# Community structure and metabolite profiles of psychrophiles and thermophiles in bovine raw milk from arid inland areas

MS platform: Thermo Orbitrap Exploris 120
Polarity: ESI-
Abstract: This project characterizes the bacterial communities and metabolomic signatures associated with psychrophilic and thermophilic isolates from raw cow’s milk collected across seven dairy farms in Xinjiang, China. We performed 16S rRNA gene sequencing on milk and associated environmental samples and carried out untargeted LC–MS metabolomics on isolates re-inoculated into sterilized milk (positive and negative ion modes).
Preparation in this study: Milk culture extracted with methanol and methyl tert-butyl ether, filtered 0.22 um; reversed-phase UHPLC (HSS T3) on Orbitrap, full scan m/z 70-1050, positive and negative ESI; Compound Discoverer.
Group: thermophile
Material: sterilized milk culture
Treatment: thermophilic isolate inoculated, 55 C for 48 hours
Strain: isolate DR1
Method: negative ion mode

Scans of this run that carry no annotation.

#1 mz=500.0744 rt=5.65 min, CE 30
strong (>30%): 116.9295 231.0153 439.0224 465.0339 472.0192
medium (5-30%): 274.7832

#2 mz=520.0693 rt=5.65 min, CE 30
strong (>30%): 77.2805 116.9286 137.0814 163.3262 492.9193

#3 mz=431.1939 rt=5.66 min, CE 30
strong (>30%): 431.1939
medium (5-30%): 117.0734 162.9170 177.9041 178.9119 383.6582 413.1852

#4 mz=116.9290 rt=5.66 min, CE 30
strong (>30%): 116.9290
weak (<5%): 73.0299 99.9261

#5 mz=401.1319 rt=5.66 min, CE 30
strong (>30%): 269.0349
medium (5-30%): 251.0256 270.0361

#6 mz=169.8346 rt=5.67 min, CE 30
strong (>30%): 125.0249 134.8659 169.8345
medium (5-30%): 132.8689

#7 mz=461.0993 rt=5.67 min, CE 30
strong (>30%): 329.0006 461.0986
medium (5-30%): 177.8856 206.8970 247.7649 329.2658 337.3121 347.0135 348.0105 380.3060 419.0075 443.0882

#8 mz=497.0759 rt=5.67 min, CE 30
strong (>30%): 461.0995
medium (5-30%): 94.9812 274.8815 329.0034 462.0970
weak (<5%): 100.9343 347.0113 461.0163 479.1133

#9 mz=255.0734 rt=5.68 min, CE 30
strong (>30%): 50.1763 95.4683 112.6816 125.8632 148.4170 225.2369

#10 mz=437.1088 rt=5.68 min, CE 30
strong (>30%): 269.0349
medium (5-30%): 270.0360 353.2021 401.1350

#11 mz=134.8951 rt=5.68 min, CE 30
strong (>30%): 134.8952
medium (5-30%): 134.8676
weak (<5%): 134.0479

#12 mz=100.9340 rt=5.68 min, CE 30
strong (>30%): 100.9341
weak (<5%): 73.0298 83.9312

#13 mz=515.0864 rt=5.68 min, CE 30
strong (>30%): 347.0122
medium (5-30%): 348.0119 461.1006

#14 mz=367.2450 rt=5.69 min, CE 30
strong (>30%): 52.9981 65.8865 146.0552 159.1355

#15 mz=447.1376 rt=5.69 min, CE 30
strong (>30%): 269.0348
medium (5-30%): 270.0351
weak (<5%): 287.0457 401.1345

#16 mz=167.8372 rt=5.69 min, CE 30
strong (>30%): 132.8683
medium (5-30%): 125.1142 156.1399 167.8363

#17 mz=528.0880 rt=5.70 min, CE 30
strong (>30%): 61.9886
medium (5-30%): 331.8268 346.9245 379.3497

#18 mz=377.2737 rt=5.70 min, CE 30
strong (>30%): 62.9677 98.7476 100.5433 116.9295 203.6238

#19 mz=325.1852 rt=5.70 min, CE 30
strong (>30%): 325.1855
weak (<5%): 183.0136

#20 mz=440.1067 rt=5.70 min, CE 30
strong (>30%): 59.9960 146.8600 205.8506 269.0358 270.0366 325.1860 346.0822

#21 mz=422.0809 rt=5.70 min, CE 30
strong (>30%): 61.9889 195.5898
medium (5-30%): 55.8168

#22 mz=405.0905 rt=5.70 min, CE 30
strong (>30%): 90.8925 226.9879 269.0355 349.3952

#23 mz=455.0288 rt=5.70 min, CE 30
strong (>30%): 391.2358 409.2455
medium (5-30%): 325.1861 382.1292

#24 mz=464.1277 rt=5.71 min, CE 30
strong (>30%): 61.9886
weak (<5%): 116.9288

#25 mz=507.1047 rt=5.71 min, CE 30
strong (>30%): 461.0999
medium (5-30%): 395.1326 462.0978 470.3235

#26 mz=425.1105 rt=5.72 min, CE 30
strong (>30%): 361.1483 425.1121
medium (5-30%): 80.0286 236.7486 329.0935 381.2092

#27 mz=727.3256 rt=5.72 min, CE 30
strong (>30%): 325.1856
medium (5-30%): 279.2318 311.2971 326.1893
weak (<5%): 135.8809 152.9966 281.2487

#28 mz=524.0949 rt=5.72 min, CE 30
strong (>30%): 61.9886 391.2354
medium (5-30%): 392.2370
weak (<5%): 325.1863 390.9672 469.2161 470.2170

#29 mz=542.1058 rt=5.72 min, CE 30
strong (>30%): 61.9887
medium (5-30%): 80.0897 86.9647 272.7531

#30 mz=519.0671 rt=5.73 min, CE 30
strong (>30%): 347.0148 348.0146 349.0121
medium (5-30%): 79.0342 97.8734 124.8488 240.0298 396.2952 462.0966

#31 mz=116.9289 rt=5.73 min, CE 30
strong (>30%): 116.9290
weak (<5%): 73.0298 99.9262

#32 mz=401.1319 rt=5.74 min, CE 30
strong (>30%): 269.0347
medium (5-30%): 251.0243 270.0355
weak (<5%): 287.0454

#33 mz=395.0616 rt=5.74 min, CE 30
strong (>30%): 51.1723 52.4144 66.8020 67.6949 68.2322 80.4989 116.1693 148.3242 177.4149 206.8176 214.2905 219.6271 385.2523

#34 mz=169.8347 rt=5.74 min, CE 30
strong (>30%): 134.8659 169.8343
medium (5-30%): 125.0249 132.8693 148.1141

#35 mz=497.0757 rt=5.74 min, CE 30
strong (>30%): 461.0995
medium (5-30%): 100.9338 116.9289 180.8906 462.0997
weak (<5%): 94.9812 274.8829 329.0040 347.0112

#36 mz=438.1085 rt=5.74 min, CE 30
strong (>30%): 65.9987 120.9607 269.0354 270.0369 325.0724
medium (5-30%): 78.9839 81.0075 213.9349 221.7960 309.0468 337.7857 366.0832

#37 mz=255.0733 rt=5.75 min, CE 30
strong (>30%): 58.9945 106.8759 219.8466

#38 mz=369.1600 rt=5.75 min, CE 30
strong (>30%): 139.9557 168.9889 300.3438

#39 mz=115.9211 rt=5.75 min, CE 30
strong (>30%): 115.9212
medium (5-30%): 99.9266
weak (<5%): 71.9108

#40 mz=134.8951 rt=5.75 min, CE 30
strong (>30%): 134.8952
medium (5-30%): 134.8677
weak (<5%): 134.0476 134.9167 134.9222 134.9396

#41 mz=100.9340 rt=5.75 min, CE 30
strong (>30%): 100.9341
weak (<5%): 73.0297

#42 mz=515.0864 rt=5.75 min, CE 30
strong (>30%): 347.0121
medium (5-30%): 348.0108 461.0986
weak (<5%): 346.9576 469.2150

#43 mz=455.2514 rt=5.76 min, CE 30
strong (>30%): 391.2350 409.2454
medium (5-30%): 392.2412 410.2495

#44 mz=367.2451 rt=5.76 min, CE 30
strong (>30%): 61.9187 69.9226 75.3275 145.2403 225.4577

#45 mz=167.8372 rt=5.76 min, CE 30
strong (>30%): 132.8685
medium (5-30%): 50.6550 59.5334 92.7965 126.5393 129.5375 167.8378

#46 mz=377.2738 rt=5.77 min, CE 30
strong (>30%): 50.9126 97.0797 116.9291 167.0186 221.7804 314.7185

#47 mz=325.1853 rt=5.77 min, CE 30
strong (>30%): 325.1854
weak (<5%): 65.8878

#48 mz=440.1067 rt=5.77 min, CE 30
strong (>30%): 56.8495 62.2665 63.3366 108.3982 144.0695 165.4303 176.6850 269.0371 270.0354

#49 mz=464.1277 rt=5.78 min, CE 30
strong (>30%): 61.9886

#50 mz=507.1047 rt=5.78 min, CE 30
strong (>30%): 461.0995
medium (5-30%): 462.1006
weak (<5%): 329.0023 347.0128

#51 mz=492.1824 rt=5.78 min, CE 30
strong (>30%): 116.9293 433.2644 434.2681
medium (5-30%): 61.9515 70.0184 84.8797 181.0688 327.4035

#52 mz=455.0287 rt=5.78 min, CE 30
strong (>30%): 391.2361 409.2483
medium (5-30%): 53.0691 100.9337 161.8981 419.0526

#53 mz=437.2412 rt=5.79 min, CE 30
strong (>30%): 61.9886 269.0348
medium (5-30%): 120.9605 270.0357
weak (<5%): 401.1314

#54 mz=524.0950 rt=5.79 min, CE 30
strong (>30%): 61.9886 391.2363
medium (5-30%): 87.8775 392.2409

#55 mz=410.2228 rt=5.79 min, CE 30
strong (>30%): 152.9965 391.2360 392.2383
medium (5-30%): 78.9596 127.9466 142.0864 152.9822

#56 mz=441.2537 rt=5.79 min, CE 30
strong (>30%): 441.2544
weak (<5%): 96.9604 139.8467 271.0332 309.6862

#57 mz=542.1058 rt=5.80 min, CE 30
strong (>30%): 61.9886
medium (5-30%): 59.6242 63.3848 76.4547 96.8963 209.2455 251.5734

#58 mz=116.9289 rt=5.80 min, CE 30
strong (>30%): 116.9291
weak (<5%): 99.9262

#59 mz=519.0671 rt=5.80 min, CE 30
strong (>30%): 347.0109 348.0156 349.0100 350.0155
medium (5-30%): 112.1203 318.0435

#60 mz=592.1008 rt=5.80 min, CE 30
strong (>30%): 202.9454 238.6438 240.2479 302.4317

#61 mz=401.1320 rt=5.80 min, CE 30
strong (>30%): 269.0347
medium (5-30%): 251.0242 270.0358

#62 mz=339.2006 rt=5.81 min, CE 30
strong (>30%): 339.2008
weak (<5%): 217.0083 322.3550

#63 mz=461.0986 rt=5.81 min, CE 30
strong (>30%): 461.0996
medium (5-30%): 139.8378 244.0261 329.0034 347.0120

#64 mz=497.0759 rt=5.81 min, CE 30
strong (>30%): 461.0995
medium (5-30%): 94.9812 269.2500 274.8806 462.0995
weak (<5%): 100.9343 347.0135

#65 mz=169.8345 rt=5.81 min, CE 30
strong (>30%): 132.8689 134.8658 169.8344
medium (5-30%): 98.0168 125.0251 168.2031

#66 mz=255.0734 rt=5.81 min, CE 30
strong (>30%): 51.7663

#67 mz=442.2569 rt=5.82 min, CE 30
strong (>30%): 442.2585
medium (5-30%): 96.9606 105.1314 198.7697 421.7708

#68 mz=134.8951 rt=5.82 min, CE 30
strong (>30%): 134.8952
medium (5-30%): 134.8677
weak (<5%): 134.0483 134.9168 134.9222 134.9396

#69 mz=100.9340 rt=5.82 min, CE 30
strong (>30%): 100.9341
weak (<5%): 59.0142 73.0298

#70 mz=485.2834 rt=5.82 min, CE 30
strong (>30%): 485.2841
weak (<5%): 53.9214

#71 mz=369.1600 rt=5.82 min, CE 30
strong (>30%): 52.1060 56.2458 85.9382 94.5156 126.8072 287.7706

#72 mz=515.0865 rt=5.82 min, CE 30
strong (>30%): 347.0121
medium (5-30%): 348.0124 461.0995
weak (<5%): 469.2137

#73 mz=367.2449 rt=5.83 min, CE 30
strong (>30%): 72.2620 81.2430 83.6890 140.8477 239.8483 293.6913

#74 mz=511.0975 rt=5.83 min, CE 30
strong (>30%): 190.8055 227.1487 281.2501 282.2541 307.3762 464.0924 465.0930 484.4719

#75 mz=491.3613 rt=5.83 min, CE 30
strong (>30%): 433.2635
medium (5-30%): 56.9594 220.9689 263.8815 434.2653

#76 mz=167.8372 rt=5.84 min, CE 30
strong (>30%): 132.8683 167.8377
medium (5-30%): 44.4719 58.5635 69.2149 117.4618 131.9032

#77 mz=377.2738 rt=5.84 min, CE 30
strong (>30%): 54.3377 116.9292 120.5722

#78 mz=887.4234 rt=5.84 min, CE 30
strong (>30%): 485.2840
medium (5-30%): 486.2869

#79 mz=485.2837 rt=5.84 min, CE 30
strong (>30%): 54.0298 54.0330
medium (5-30%): 55.9160 114.9625

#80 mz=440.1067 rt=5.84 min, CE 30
strong (>30%): 79.0161 88.9081 269.0363 271.0345

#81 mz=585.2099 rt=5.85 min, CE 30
strong (>30%): 585.2093
medium (5-30%): 65.0244 499.2624 539.2010 567.2046
weak (<5%): 61.9886 95.0921 169.8526 179.2287 180.8916 345.1549 384.3307 483.2675 540.2098

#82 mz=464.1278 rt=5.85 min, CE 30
strong (>30%): 61.9886
weak (<5%): 405.2344

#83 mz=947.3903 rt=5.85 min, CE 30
strong (>30%): 485.2839
medium (5-30%): 486.2872

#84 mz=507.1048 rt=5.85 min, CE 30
strong (>30%): 461.0994
medium (5-30%): 462.1016
weak (<5%): 329.0018 347.0086

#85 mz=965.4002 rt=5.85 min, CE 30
strong (>30%): 485.2841
medium (5-30%): 486.2887

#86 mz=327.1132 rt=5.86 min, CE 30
strong (>30%): 50.6896 88.9430 167.8922 192.0708 284.5739

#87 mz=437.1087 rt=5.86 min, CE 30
strong (>30%): 269.0346
medium (5-30%): 270.0360 401.1328
weak (<5%): 152.9958

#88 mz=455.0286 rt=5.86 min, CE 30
strong (>30%): 391.2363 409.2468
medium (5-30%): 120.9611 144.8531 248.0035 283.2364 300.0081 352.8425 382.8842 392.2389 419.0495 440.6873

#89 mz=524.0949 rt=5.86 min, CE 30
strong (>30%): 61.9886 391.2354
medium (5-30%): 392.2379
weak (<5%): 469.2139

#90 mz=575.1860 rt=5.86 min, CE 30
strong (>30%): 173.0459 274.8821 388.9685
medium (5-30%): 275.8809 389.9692 406.9819
weak (<5%): 224.9612

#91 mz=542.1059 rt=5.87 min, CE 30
strong (>30%): 61.9886
medium (5-30%): 64.1147 64.5189 69.8492 86.4937 97.1059 395.4651 412.6188
